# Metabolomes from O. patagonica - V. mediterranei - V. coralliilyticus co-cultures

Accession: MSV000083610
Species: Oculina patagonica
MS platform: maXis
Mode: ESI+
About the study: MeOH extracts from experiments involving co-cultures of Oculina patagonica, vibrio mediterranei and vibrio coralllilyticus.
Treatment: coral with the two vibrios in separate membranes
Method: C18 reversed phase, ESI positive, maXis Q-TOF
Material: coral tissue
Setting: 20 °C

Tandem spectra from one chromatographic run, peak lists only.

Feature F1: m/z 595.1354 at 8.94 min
strong (>30%): 299.061 281.053 355.071 225.046 285.009
medium (5-30%): 300.062 301.060 207.032 226.040 223.062 267.006 356.078 283.045 282.050 358.070 286.011 401.980 266.020 131.047 298.079 209.025 357.067

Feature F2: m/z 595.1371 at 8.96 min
strong (>30%): 299.065 225.043 355.068 281.052 223.062
medium (5-30%): 282.055 356.073 300.066 285.015 207.033 226.044 267.000 209.015 167.057 225.016 297.081 303.021 357.080 267.997 122.111 357.062 302.066

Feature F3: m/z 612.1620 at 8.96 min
strong (>30%): 355.072 223.065 299.064 225.045 281.051
medium (5-30%): 297.081 356.070 300.063 226.050 224.072 285.008 301.062 282.051 357.063 268.003 283.039 207.035 191.194 371.115 208.035 209.015 241.194

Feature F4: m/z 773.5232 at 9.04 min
strong (>30%): 184.076 773.529
medium (5-30%): 127.084 475.400 216.047 545.478 602.492 226.170 361.270 154.077 312.309 567.365 615.273 409.267 537.441 648.499 686.479 359.248 691.970 585.500 120.968 309.223

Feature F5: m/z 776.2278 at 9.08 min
strong (>30%): 355.069 299.062 359.030 223.062 356.069
medium (5-30%): 285.011 371.101 357.072 341.023 429.087 225.042 300.056 360.026 281.050 266.999 149.043 286.012 373.097 430.083 167.052 282.050 184.076

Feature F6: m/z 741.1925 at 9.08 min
strong (>30%): 299.066 359.030 341.017 167.058 281.053 300.061 149.045 239.095
medium (5-30%): 355.073 225.045 415.036 221.088 344.975 416.041 285.006 267.002 301.063 147.066 326.965 282.057 207.032 361.021

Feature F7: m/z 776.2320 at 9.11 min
strong (>30%): 355.073 299.063 356.070 359.034 223.067 285.008
medium (5-30%): 281.054 341.019 371.106 357.074 300.062 773.511 774.508 429.096 225.050 224.068 167.055 360.031 301.063 267.002 445.127 298.076

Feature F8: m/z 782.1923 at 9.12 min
strong (>30%): 184.075 782.197
medium (5-30%): 343.016 358.069 371.106 269.006 300.078 301.059 376.090 187.145
weak (<5%): 356.059 161.134 267.001 219.098 589.501 273.214 701.528 416.029 669.105 109.059 355.067 614.441

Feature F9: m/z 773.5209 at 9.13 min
strong (>30%): 773.519 184.071 355.077
medium (5-30%): 497.300 517.279 687.454 564.375 239.238 299.058 350.275 119.091 285.008 97.102 321.280 581.393 727.495 269.130 340.985 360.047 715.431 223.066 265.252

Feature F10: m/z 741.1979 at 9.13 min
strong (>30%): 299.063 415.044 239.101 341.024
medium (5-30%): 149.045 429.101 281.051 359.021 503.109 360.022 518.486 167.054 326.975 430.081 420.993 188.108 327.229 179.146 143.089 384.134 223.075 349.234

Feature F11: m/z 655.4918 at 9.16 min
strong (>30%): 655.492
medium (5-30%): 251.240 106.048 95.088 185.152 652.534 97.069 216.179 289.246 653.529 259.174 252.227 322.226 311.221 389.246 223.217 259.138 357.197 284.201 276.254 653.451 293.229

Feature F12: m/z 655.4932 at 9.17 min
strong (>30%): 655.496
medium (5-30%): 653.471 107.086 343.223 478.354 251.235 311.273 358.206 98.070 179.176 636.512 653.421 119.086 177.001 313.274 347.113 231.177 219.213 238.830 247.240 278.245 173.135

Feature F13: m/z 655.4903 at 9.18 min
strong (>30%): 655.486
medium (5-30%): 126.022 653.522 133.098 653.595 239.136 185.090 339.297 167.056 111.117 147.078
weak (<5%): 341.203 477.361 325.237 108.008 148.003 208.169 125.083 184.114 524.383 159.082 255.214

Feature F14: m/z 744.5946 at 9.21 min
strong (>30%): 184.072 564.536
medium (5-30%): 299.069 266.284 225.043 284.303 576.159 683.518 565.566 689.423 307.195 375.210 126.023 163.110 227.022 741.967 355.139 221.120 725.507 339.303 508.302 339.241

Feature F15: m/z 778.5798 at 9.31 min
strong (>30%): 778.583
medium (5-30%): 184.076 359.028 301.186 355.072 308.156 690.472 607.411 566.389 109.095 608.406 156.088 734.521 483.296 161.130 689.489 223.047 764.389 730.526 629.467 297.079 399.240

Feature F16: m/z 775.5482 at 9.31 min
strong (>30%): 566.400 355.071 378.278 607.393 184.076 435.053 492.278 213.150 330.270 211.056 483.309 263.101 135.116 573.254 355.271 407.207 604.500 153.051 163.148 292.035 191.144 313.192

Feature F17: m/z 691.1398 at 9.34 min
strong (>30%): 691.139
medium (5-30%): 223.065 357.056 358.081 226.055 285.021 299.069 301.068 281.062 356.070 689.512 303.064 283.051 282.045 267.005
weak (<5%): 225.045 210.018 355.097 689.454 97.095 224.106 173.075

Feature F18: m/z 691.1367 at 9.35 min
strong (>30%): 691.142
medium (5-30%): 357.082 300.075 223.068 225.040 424.197 269.005 297.087 281.063 207.040 410.241 689.472 162.095 224.078 303.192 148.122 227.038 306.234 590.523 356.068 355.133 159.120

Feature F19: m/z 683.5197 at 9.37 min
strong (>30%): 355.070 683.523 281.049 299.058 681.269 223.065 681.523
medium (5-30%): 207.036 225.037 429.085 394.311 357.070 356.071 328.231 373.096 605.354 113.118 340.290 553.409 289.192 332.194 149.998

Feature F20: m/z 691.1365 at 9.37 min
strong (>30%): 691.136 357.075 301.068
medium (5-30%): 355.072 363.293 356.073 193.153 97.104 171.120 299.082 299.050 688.490 147.995 123.113 689.449 476.368 223.069 354.171 137.082 357.045 576.403 430.085

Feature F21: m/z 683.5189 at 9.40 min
strong (>30%): 683.521
medium (5-30%): 681.492 299.068 681.278 324.042 223.070 635.176 110.108 388.261 516.350 248.176 273.215 117.958 355.074 171.086 598.437 681.563 155.101 329.237 180.109 680.066 281.054

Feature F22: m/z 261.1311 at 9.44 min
strong (>30%): 261.132
medium (5-30%): 158.073 170.096 200.090 184.091 245.987 122.081
weak (<5%): 202.131

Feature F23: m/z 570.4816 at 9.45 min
strong (>30%): 570.478
medium (5-30%): 294.279 277.272 321.258
weak (<5%): 163.142 190.898 428.062 328.233 107.086 195.127 212.147 110.106 327.236 535.436 175.138 171.119 213.171 276.271 567.419 432.275 479.331 217.158

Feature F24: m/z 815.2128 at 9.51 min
strong (>30%): 355.071 299.063 239.099
medium (5-30%): 356.071 281.052 285.012 359.031 415.038 357.068 225.043 300.067 221.084 344.976 149.045 282.050 167.057 400.981 240.098 147.066 222.079 207.033 419.015

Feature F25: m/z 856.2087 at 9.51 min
strong (>30%): 856.206 355.073 356.068
medium (5-30%): 357.069 299.065 361.025 358.065 372.102 301.063 359.056 359.037 373.104 267.009 225.064 432.097 184.076 360.033 342.018 223.062 362.033 150.071 358.992

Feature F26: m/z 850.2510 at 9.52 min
strong (>30%): 355.068 371.101 359.029
medium (5-30%): 299.065 357.063 356.071 429.085 223.064 281.049 341.021 360.026 431.083 373.081 267.002 285.005 297.085 225.051 372.106 446.122 167.056 300.066 286.013

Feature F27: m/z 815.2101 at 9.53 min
strong (>30%): 355.068 299.060 356.065 359.024
medium (5-30%): 167.054 239.090 184.071 285.003 225.051 429.094 415.033 149.044 341.012 241.091 240.098 221.086 266.994 282.051 400.993 281.055 281.043 300.060

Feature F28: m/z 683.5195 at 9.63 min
strong (>30%): 683.523
medium (5-30%): 681.527 637.492 339.288 638.481 518.396 681.264 613.500 515.401 517.387 133.105 473.345 393.300 558.430 665.528 557.438 151.151 126.027 532.039 231.174 557.405 666.510

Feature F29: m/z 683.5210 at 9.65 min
strong (>30%): 683.526 393.293 339.295 665.518
medium (5-30%): 557.445 476.363 140.043 597.447 307.189 174.086 625.349 97.082 257.185 517.393 126.020 150.103 681.511 165.088 195.169 504.403 393.355 459.507

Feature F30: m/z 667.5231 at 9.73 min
strong (>30%): 667.533
medium (5-30%): 665.501 622.014 558.477 185.075 551.488 148.019 177.160 217.191 111.101 559.491 579.357 308.253 113.097 250.152 412.180 622.065 190.896 501.244 257.101 247.206 348.251

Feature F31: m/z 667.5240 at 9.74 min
strong (>30%): 667.528 665.516
medium (5-30%): 622.030 540.469 558.497 321.250 148.014 161.131 199.150 664.469 184.078 101.974 559.469 175.004 265.035 126.020 208.102 243.190 163.087 445.266 225.080 177.160

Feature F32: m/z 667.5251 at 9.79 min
strong (>30%): 667.525
medium (5-30%): 665.514 622.035 559.474 390.247 149.131 537.522 167.052 334.804 558.481 130.003 280.266 306.221 325.128 269.253 558.010 109.036 231.157 372.096 541.473 164.022 496.299

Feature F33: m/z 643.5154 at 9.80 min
strong (>30%): 500.481 501.485 262.252 641.518 518.485
medium (5-30%): 280.263 519.500 572.512 276.266 640.526 98.065 161.101 573.490 199.148 507.432 108.082 643.523 588.424 162.097 501.254 558.994 640.479

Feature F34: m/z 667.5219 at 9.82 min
strong (>30%): 667.522 665.500 622.029
medium (5-30%): 231.099 492.946 276.277 157.101 254.905 501.136 427.306 251.050 261.147 496.279 148.012 499.060 664.480 311.240 490.324 540.472 541.483 540.002 144.092

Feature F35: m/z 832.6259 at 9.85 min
strong (>30%): 832.626
medium (5-30%): 184.076 410.205 570.380 172.080 587.546 463.908 259.257 559.368 399.274 660.437 190.899 175.145 540.463 586.547 717.540 278.287 667.235 279.211 289.118 408.880 606.546

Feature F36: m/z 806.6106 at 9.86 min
strong (>30%): 806.612
medium (5-30%): 276.266 184.073 612.582
weak (<5%): 641.508 205.199 195.057 432.383 393.241 630.567 181.057 135.118 385.241 205.100 392.371 308.295 630.602 338.311 294.276 795.767 788.721 273.110

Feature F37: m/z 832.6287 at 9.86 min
strong (>30%): 832.619
medium (5-30%): 586.557 477.110 610.519 331.186 276.270 204.127 633.341 277.008 667.561 278.261 323.065 282.048 371.245 233.039 261.073 297.065 438.176 610.891 775.548 305.156 557.222

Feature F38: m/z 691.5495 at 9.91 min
strong (>30%): 691.555
medium (5-30%): 184.169 135.113 289.097 194.161 184.086 609.465 193.158
weak (<5%): 634.929 395.232 393.963 522.196 601.322 262.895 592.557 659.378 503.501 262.256 673.361 190.908 647.000 191.891

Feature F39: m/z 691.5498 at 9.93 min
strong (>30%): 691.544
medium (5-30%): 354.079 509.147 121.100 107.966 310.965 255.209 303.865 140.073 165.164 425.220 689.495 119.951 595.983 176.011 473.020 651.870 341.283 433.029 589.953 242.837 523.337

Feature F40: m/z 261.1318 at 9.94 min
strong (>30%): 261.133
medium (5-30%): 228.895 226.146 231.883 215.897 170.944 158.013 184.095 234.135
weak (<5%): 246.907 183.101 192.873

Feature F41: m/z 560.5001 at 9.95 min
strong (>30%): 207.055 249.024 145.064 205.027 208.011 207.146 396.236 189.874 443.457 262.195 285.038 392.959 471.325 434.232 284.034 457.300
medium (5-30%): 249.151

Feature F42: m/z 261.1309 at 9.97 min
strong (>30%): 261.133
medium (5-30%): 151.995 120.943 202.872 125.959 188.888 215.058 116.975 180.870 212.886 211.884 252.909 174.105 228.889 235.909 243.899 229.907 184.100
weak (<5%): 230.895

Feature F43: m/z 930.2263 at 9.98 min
strong (>30%): 930.240 357.068 356.064 361.030 285.013 299.066 287.004 355.075
medium (5-30%): 373.099 300.071 286.005 430.093 341.012 223.063 208.031 224.073 447.137 297.098 362.042 358.074 301.057 344.005

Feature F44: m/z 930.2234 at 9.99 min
strong (>30%): 930.221 355.069 358.074 357.070
medium (5-30%): 299.060 373.096 301.058 371.097 224.064 285.007 361.025 225.058 223.063 149.049 430.089 356.063 355.158 429.088 431.092 287.015 360.027 284.047

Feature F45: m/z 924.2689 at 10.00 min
strong (>30%): 355.072 299.064
medium (5-30%): 371.105 359.023 356.071 372.101 341.020 429.090 357.079 445.119 285.010 358.069 223.064 281.053 225.052 415.035 297.089 430.090 286.012 149.043 431.095 922.020

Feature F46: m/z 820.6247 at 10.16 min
strong (>30%): 820.629
medium (5-30%): 423.192 223.063 328.026 426.062 310.135 336.979 351.973 667.046 734.910
weak (<5%): 469.160 331.121 371.076 685.084 327.142 805.570 605.337 717.615 312.225 650.969 682.261 181.951

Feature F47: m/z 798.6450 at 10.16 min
strong (>30%): 276.266 184.072 259.240
medium (5-30%): 342.343 294.283 796.354 602.584 277.272 432.396 133.099 283.034 287.159 588.547 601.564 574.504 166.063 637.467 123.085 230.986 410.178 168.177 640.420

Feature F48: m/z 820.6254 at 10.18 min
strong (>30%): 820.628
medium (5-30%): 174.999 407.237 169.061 691.856 465.212 228.061 301.059 483.288 428.180 721.028 300.160 704.348 421.360 488.390 617.371 155.108 119.955 626.579 800.613 272.971 245.111

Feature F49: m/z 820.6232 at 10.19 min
strong (>30%): 820.632
medium (5-30%): 698.980 251.228 224.060 817.567 394.970 421.064 459.040 388.901 422.152 190.100 267.204 591.505 413.047 603.196 289.919 610.835 682.536 411.054 120.964 818.604 737.990

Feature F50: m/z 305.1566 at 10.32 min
strong (>30%): 305.158
medium (5-30%): 250.112 199.898 159.077 133.975 225.097 251.938 144.091 267.046 236.919 117.983 222.898

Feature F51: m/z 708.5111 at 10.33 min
strong (>30%): 551.330 607.390 495.269
medium (5-30%): 496.269 664.453 552.331 608.394 663.449 553.327 609.401 439.208 706.536 495.223 292.947 647.418 610.396 275.297 665.471 356.081 440.225 551.542
weak (<5%): 706.334

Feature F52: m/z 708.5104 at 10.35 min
strong (>30%): 551.331 607.390 495.267 663.451 608.392 552.330
medium (5-30%): 496.266 664.458 439.203 553.335 609.400
weak (<5%): 497.274 440.215 383.145 665.461 307.120 554.336 661.314 439.127 384.149 148.006 666.476

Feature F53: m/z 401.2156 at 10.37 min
strong (>30%): 352.677 354.176 353.687
medium (5-30%): 264.101 344.665 354.678 395.973 117.960 368.988 271.110 329.982 325.149 131.975 320.983 328.977 248.095 388.695 361.883 368.000 159.970 345.164 148.126

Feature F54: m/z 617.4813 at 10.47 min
strong (>30%): 559.531 475.995 615.612 540.005 615.545 559.862 435.185
medium (5-30%): 531.168 223.138 217.183 436.207 135.047 218.926 331.952 464.985 551.993 553.422 560.409 569.249 439.110 351.965 409.967

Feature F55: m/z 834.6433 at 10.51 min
strong (>30%): 834.645
medium (5-30%): 223.069 419.016 362.183 385.894 173.076 494.489 489.028 502.938 670.246 506.084 598.926 779.468 430.986 683.002 448.882 452.535 468.194 215.154 786.559 428.183 209.091

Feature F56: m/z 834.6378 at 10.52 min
strong (>30%): 834.637
medium (5-30%): 689.431 540.919 287.037 337.058 767.512 233.012 496.335 769.305 237.921 259.086 344.974 425.129 665.067 390.056 666.491 206.053 602.417 771.037 586.982 559.574 173.078

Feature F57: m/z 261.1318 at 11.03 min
strong (>30%): 261.129
medium (5-30%): 133.974 202.863 192.872 186.882 198.103 138.104 174.019

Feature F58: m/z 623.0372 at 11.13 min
strong (>30%): 540.005 158.961 331.946 558.009 393.994
medium (5-30%): 311.947 161.057 436.015 475.992 540.999 177.033 499.006 131.035 330.156 477.991 345.076 579.034 301.138 334.014 478.995 448.175 226.951

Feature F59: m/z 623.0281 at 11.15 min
strong (>30%): 623.031 540.003 477.983 558.027 413.986 393.969 541.014
medium (5-30%): 331.953 207.986 539.915 186.968 455.991 191.074 459.074 261.991 520.027 479.009 476.001 583.517 494.105 414.045 169.123

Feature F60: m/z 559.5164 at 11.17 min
strong (>30%): 559.511
medium (5-30%): 158.962 174.024 212.959 495.242 358.147 276.985 210.046 415.023 197.923 210.020 140.972 515.319 186.995 372.993 376.225 409.250 341.014 427.286 287.025 327.240 111.935

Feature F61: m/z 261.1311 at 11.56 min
strong (>30%): 261.130
medium (5-30%): 137.085 192.890 202.870 184.041 135.087 245.052 246.896 187.111 160.085 259.194
weak (<5%): 183.003

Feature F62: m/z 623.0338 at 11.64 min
strong (>30%): 540.015 623.031
medium (5-30%): 158.974 538.979 621.412 414.965 558.015 268.992 207.024 575.351 226.942 244.930 240.906 494.031 272.972 240.965 351.968 519.984 489.020 229.924 398.273 477.997

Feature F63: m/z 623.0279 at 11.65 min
strong (>30%): 540.007 623.027 393.974 172.947 476.010 559.010 289.949 519.380 455.996
medium (5-30%): 348.999 219.146 367.061 233.970 413.983 520.002 558.016 115.959 269.912 477.984 190.908 229.987 526.981
